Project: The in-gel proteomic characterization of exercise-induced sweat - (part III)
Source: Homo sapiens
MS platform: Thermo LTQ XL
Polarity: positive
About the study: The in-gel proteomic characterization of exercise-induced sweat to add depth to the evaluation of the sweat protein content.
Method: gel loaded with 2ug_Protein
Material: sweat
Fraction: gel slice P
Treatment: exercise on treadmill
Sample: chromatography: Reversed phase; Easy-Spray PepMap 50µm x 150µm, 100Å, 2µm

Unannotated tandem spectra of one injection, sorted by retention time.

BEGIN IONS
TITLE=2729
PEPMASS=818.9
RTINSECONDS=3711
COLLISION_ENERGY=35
769.4 100
800.5 63
646.3 33
807.3 21
773.1 21
587.5 20
781.9 20
801.5 17
514.4 16
586.7 16
783.0 15
759.7 13
733.4 13
698.0 10
783.7 10
770.1 10
759.0 9
END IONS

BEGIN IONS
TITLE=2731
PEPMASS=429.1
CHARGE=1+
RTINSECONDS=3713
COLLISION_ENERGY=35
341.0 100
410.9 11
358.9 9
319.0 6
358.3 4
357.6 3
209.0 1
382.9 1
207.1 1
END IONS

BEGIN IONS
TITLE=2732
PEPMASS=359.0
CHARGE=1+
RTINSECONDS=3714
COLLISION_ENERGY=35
341.0 100
270.0 15
269.0 9
327.0 9
317.9 6
358.7 6
343.0 5
270.9 5
313.0 3
299.9 3
342.0 3
287.0 2
339.1 2
314.0 2
266.9 2
268.0 2
287.9 2
297.2 2
317.1 2
318.9 1
315.1 1
350.3 1
349.7 1
330.9 1
336.0 1
END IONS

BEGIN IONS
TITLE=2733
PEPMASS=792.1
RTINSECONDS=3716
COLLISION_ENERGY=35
735.8 100
721.4 17
736.7 12
732.9 11
749.6 10
692.1 10
656.8 9
774.1 8
751.0 7
780.1 6
635.6 5
773.4 5
692.9 5
673.2 5
728.5 5
737.5 4
END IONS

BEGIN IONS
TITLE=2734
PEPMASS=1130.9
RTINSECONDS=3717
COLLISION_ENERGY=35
1114.5 100
1098.4 78
1095.7 38
984.9 33
1017.5 28
1111.9 27
1018.6 26
1038.6 25
1117.2 24
900.9 23
1085.7 20
1040.2 18
END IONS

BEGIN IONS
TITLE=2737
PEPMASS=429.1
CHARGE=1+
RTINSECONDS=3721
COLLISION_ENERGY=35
341.0 100
411.0 7
358.9 6
358.1 5
319.0 4
393.0 2
357.1 1
428.8 1
END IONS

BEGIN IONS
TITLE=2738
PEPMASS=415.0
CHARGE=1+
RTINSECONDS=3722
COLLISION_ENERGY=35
327.0 100
396.9 15
344.7 9
399.0 5
396.3 4
373.9 2
414.7 2
343.7 2
END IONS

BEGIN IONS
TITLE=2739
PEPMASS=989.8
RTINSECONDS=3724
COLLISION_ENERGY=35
975.4 100
970.4 39
950.4 36
974.1 29
926.4 27
959.0 26
957.8 24
964.5 19
759.9 19
942.1 18
872.9 18
905.9 18
949.7 16
901.6 15
835.1 15
961.5 14
909.0 13
END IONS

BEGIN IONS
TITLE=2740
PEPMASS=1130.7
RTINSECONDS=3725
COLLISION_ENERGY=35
1078.3 100
1114.2 85
1099.8 85
1117.4 84
1098.3 82
901.7 77
1018.1 69
970.2 63
949.0 49
1017.4 48
918.9 45
326.3 44
963.0 43
697.7 41
840.2 39
1114.8 38
375.3 38
1003.4 37
END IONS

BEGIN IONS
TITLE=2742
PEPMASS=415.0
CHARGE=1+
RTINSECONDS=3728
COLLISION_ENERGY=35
327.0 100
397.0 14
344.8 10
373.9 4
399.2 4
396.3 3
343.6 2
414.9 2
368.8 2
386.9 1
371.0 1
378.8 1
398.1 1
356.0 1
END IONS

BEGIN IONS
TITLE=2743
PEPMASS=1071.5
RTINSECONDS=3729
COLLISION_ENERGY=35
1055.2 100
1050.1 76
1035.7 62
1031.8 56
989.0 41
949.7 40
1044.0 36
1039.7 34
1048.9 34
903.7 33
1047.6 32
END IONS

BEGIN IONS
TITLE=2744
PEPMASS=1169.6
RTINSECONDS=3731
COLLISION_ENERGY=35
1153.2 100
1017.6 94
1081.9 47
1088.9 39
1116.4 39
1060.7 36
1067.8 32
1018.3 32
1047.7 31
END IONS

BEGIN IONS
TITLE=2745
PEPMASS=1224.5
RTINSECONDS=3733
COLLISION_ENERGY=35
1089.8 100
1199.6 76
1131.3 75
1060.6 74
1200.7 65
1185.2 61
960.6 57
1021.9 53
1179.0 49
895.8 42
1021.1 41
1017.5 39
841.9 38
1119.7 37
745.1 36
909.8 35
1079.6 34
END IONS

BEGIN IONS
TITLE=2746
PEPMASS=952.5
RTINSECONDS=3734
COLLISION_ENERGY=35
934.2 100
936.3 70
906.0 61
929.9 56
876.8 52
924.6 51
742.6 40
812.6 39
838.6 37
695.5 32
925.8 31
355.4 28
937.9 26
846.8 23
630.7 22
878.7 20
650.5 19
849.9 19
772.8 19
310.3 18
697.8 18
END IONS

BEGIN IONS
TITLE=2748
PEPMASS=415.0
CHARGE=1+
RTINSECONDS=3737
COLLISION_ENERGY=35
326.9 100
396.8 17
344.7 11
399.2 5
379.0 3
414.8 2
368.9 2
397.9 2
373.2 1
END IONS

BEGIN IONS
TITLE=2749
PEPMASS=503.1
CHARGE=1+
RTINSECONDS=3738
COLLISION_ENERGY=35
281.1 100
415.1 26
484.7 23
221.1 8
341.1 8
298.8 6
265.1 4
485.8 4
466.9 3
298.0 3
444.0 2
466.3 2
461.6 2
456.7 2
483.1 1
503.3 1
468.0 1
459.4 1
END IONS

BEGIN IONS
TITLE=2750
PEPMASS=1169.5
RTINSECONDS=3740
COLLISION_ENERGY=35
1022.8 100
1034.2 89
1088.5 82
1124.4 62
1153.5 54
1043.8 51
1025.5 43
1116.1 35
1138.6 32
894.8 31
964.5 28
858.1 27
928.8 24
699.9 24
1009.2 24
953.5 23
1107.4 22
END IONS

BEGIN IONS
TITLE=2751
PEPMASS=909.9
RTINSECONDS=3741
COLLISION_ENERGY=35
879.5 100
837.6 72
894.8 45
619.6 44
876.8 40
836.9 31
650.0 29
822.9 28
700.7 24
887.1 22
653.2 21
775.3 20
891.6 16
527.7 16
834.4 15
857.6 14
873.9 12
358.0 11
747.1 10
END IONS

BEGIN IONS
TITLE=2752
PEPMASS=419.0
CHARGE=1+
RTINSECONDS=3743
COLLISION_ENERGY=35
400.9 100
403.0 18
330.1 17
329.2 14
418.7 11
382.7 9
399.3 7
401.9 6
377.9 5
328.0 5
331.1 5
377.3 4
355.9 4
374.9 4
398.3 3
372.7 3
359.8 2
383.7 2
333.0 2
374.1 2
347.5 1
346.2 1
380.9 1
360.7 1
369.9 1
376.2 1
315.1 1
END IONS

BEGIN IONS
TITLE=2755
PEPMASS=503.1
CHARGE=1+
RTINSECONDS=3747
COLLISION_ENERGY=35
281.0 100
415.1 19
484.7 19
341.1 11
298.6 7
221.1 7
265.0 6
466.8 6
485.8 3
503.0 1
327.0 1
457.1 1
282.8 1
460.1 1
END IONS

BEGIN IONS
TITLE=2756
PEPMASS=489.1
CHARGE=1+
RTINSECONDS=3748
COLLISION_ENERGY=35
401.1 100
470.8 20
453.1 7
471.9 6
418.8 5
488.8 3
452.4 3
444.9 3
450.8 2
469.2 2
417.9 2
442.8 2
447.6 2
395.0 2
416.8 2
374.9 1
414.9 1
246.1 1
434.8 1
429.2 1
363.4 1
432.3 1
419.9 1
END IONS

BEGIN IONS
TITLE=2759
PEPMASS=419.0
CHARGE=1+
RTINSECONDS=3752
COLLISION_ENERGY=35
400.9 100
403.1 19
329.2 12
330.0 12
418.9 8
401.8 7
383.0 6
331.1 6
398.9 5
381.0 5
377.9 5
383.9 4
328.1 3
377.0 3
361.0 2
355.9 2
372.5 2
355.0 2
347.1 1
391.9 1
381.9 1
362.9 1
311.4 1
379.0 1
321.1 1
387.0 1
416.6 1
END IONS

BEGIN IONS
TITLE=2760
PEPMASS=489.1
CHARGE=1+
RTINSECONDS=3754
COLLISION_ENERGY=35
401.1 100
471.1 14
470.5 8
452.8 6
472.0 4
447.9 3
442.9 3
418.8 2
418.2 2
417.1 2
425.8 2
END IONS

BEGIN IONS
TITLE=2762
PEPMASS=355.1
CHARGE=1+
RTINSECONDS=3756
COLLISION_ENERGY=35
267.0 100
285.0 16
336.9 5
339.2 4
269.1 1
END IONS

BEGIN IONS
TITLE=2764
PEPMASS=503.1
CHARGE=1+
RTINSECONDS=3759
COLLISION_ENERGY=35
281.1 100
415.1 25
484.8 15
341.1 13
298.7 8
221.1 7
265.1 5
439.9 3
466.9 3
485.7 3
461.6 2
327.1 1
479.7 1
457.1 1
407.0 1
END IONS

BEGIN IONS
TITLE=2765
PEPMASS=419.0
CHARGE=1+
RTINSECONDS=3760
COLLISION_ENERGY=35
400.9 100
330.1 20
403.0 13
402.0 10
329.0 7
377.8 6
419.1 6
383.0 6
399.1 4
373.1 3
331.0 3
328.3 3
375.0 3
345.4 3
354.9 2
388.9 2
356.2 2
374.2 2
390.9 2
346.5 2
354.0 2
372.3 2
376.9 1
360.9 1
381.0 1
356.9 1
385.1 1
END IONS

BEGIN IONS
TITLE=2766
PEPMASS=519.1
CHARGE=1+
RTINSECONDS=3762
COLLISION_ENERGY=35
500.9 100
281.2 88
501.9 46
503.1 41
500.3 32
518.8 26
482.9 22
472.8 15
475.8 9
480.4 8
474.2 7
298.6 6
455.5 6
368.4 5
363.0 5
223.1 5
493.1 5
265.1 5
415.3 4
433.9 4
498.9 4
459.9 4
341.0 4
454.2 4
490.9 3
420.8 3
443.1 3
505.6 3
439.2 3
404.8 3
495.7 3
398.7 3
488.9 3
446.8 2
434.8 2
297.3 2
END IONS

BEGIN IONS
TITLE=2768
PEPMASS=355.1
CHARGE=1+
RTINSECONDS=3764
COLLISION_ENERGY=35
267.0 100
285.0 14
336.9 5
339.1 5
284.3 2
269.0 1
END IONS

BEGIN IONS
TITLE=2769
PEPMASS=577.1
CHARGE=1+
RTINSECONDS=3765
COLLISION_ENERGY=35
558.8 100
355.2 37
281.1 29
221.2 25
531.0 24
559.8 24
415.1 17
488.8 14
576.9 10
516.9 8
513.9 8
401.1 8
540.6 7
489.4 7
327.0 6
527.2 5
267.2 5
557.1 5
505.1 4
502.7 4
553.8 4
545.3 4
549.3 3
513.1 3
529.6 3
533.0 3
542.0 3
541.3 3
485.8 3
440.9 3
491.6 3
501.8 2
543.0 2
395.7 2
512.2 2
359.5 2
END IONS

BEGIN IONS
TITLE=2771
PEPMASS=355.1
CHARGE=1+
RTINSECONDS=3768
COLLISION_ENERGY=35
267.0 100
284.9 16
336.9 5
339.0 4
269.0 2
END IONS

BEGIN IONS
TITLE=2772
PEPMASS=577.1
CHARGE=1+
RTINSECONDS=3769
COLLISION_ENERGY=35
558.8 100
415.1 49
355.1 41
221.1 34
530.9 27
281.0 26
559.7 19
489.0 15
540.9 12
535.9 12
533.6 12
558.0 11
496.9 11
532.6 10
517.0 6
538.8 6
265.2 6
517.8 5
266.8 5
548.7 4
531.8 4
568.1 4
205.3 4
557.0 3
482.9 3
499.2 3
495.1 3
574.6 3
238.5 3
401.2 3
545.2 3
468.1 3
481.7 3
269.0 3
522.0 3
340.9 3
END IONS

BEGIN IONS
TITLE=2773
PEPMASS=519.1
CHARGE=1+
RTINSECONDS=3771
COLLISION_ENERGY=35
500.8 100
281.0 65
502.9 32
501.7 23
472.9 15
498.9 14
518.7 13
483.0 11
474.9 9
486.9 9
478.0 7
499.9 7
462.5 7
489.0 5
482.3 5
425.1 5
480.8 5
423.0 5
509.8 4
455.9 4
503.6 4
516.3 3
298.0 3
492.0 3
491.0 3
360.8 3
483.9 3
451.0 3
456.8 3
468.8 2
272.9 2
416.8 2
446.1 2
459.7 2
370.9 2
473.8 2
END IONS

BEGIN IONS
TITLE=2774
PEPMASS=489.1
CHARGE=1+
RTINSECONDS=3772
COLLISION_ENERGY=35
401.0 100
470.7 29
452.9 6
471.8 4
468.9 3
442.5 3
417.4 3
461.2 3
418.4 2
416.4 2
425.9 2
447.9 2
415.0 2
445.6 1
436.0 1
451.9 1
431.3 1
342.9 1
450.8 1
END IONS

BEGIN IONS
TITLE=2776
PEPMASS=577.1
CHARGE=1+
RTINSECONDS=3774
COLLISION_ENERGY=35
558.9 100
355.0 47
221.1 32
281.1 28
415.2 28
558.1 22
540.8 22
530.9 20
559.9 16
489.2 16
462.9 11
265.0 9
548.4 9
267.2 8
513.2 7
564.3 6
556.9 6
481.5 6
492.0 6
562.5 6
546.7 5
532.7 4
518.0 4
501.2 4
527.0 4
498.8 4
530.3 4
549.6 3
433.4 3
505.0 3
401.3 3
532.0 3
478.8 3
429.3 3
528.9 3
561.6 3
END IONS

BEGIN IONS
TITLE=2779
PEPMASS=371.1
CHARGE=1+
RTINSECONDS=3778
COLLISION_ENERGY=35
355.1 100
352.8 29
354.0 8
283.2 5
258.9 4
282.2 4
370.7 3
129.1 3
147.0 3
342.9 2
350.9 2
267.1 1
324.6 1
281.2 1
329.9 1
END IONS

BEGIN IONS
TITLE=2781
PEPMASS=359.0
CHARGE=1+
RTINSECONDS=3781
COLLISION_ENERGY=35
340.9 100
270.0 23
269.1 13
271.0 12
326.9 11
358.8 11
343.0 4
341.9 4
288.0 4
268.4 4
330.8 3
317.9 3
314.9 3
267.4 2
286.7 2
289.2 2
323.0 2
356.9 1
344.9 1
318.8 1
315.8 1
END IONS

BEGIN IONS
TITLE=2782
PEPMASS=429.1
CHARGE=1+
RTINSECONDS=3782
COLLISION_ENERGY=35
341.0 100
358.7 11
411.0 7
318.9 4
410.3 3
357.5 2
382.9 1
209.0 1
END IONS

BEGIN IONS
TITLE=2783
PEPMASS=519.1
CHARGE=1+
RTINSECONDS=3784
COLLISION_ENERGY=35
501.0 100
281.1 82
503.0 73
501.9 54
500.3 52
473.0 26
482.7 23
518.8 23
498.8 12
417.8 10
489.8 10
491.9 9
503.9 9
298.4 9
389.1 9
468.8 8
491.0 8
462.8 8
248.7 8
265.1 8
483.8 8
438.9 7
474.2 7
405.0 7
429.5 7
442.7 6
440.0 6
415.1 5
465.2 5
455.9 5
314.0 4
478.1 4
458.9 4
481.1 4
221.1 4
247.1 4
END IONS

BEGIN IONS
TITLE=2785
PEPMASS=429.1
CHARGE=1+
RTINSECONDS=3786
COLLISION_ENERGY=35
341.0 100
410.7 8
358.8 7
358.0 5
319.0 5
208.9 2
411.9 1
428.8 1
382.8 1
END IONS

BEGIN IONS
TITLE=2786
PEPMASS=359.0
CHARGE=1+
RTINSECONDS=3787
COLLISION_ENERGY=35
340.9 100
270.0 18
269.1 18
327.0 13
358.7 12
271.0 9
341.9 7
317.7 5
268.0 5
344.7 4
343.0 4
286.6 2
312.9 2
323.0 2
287.9 2
315.0 2
321.1 2
285.4 1
295.4 1
289.1 1
330.9 1
338.3 1
316.0 1
END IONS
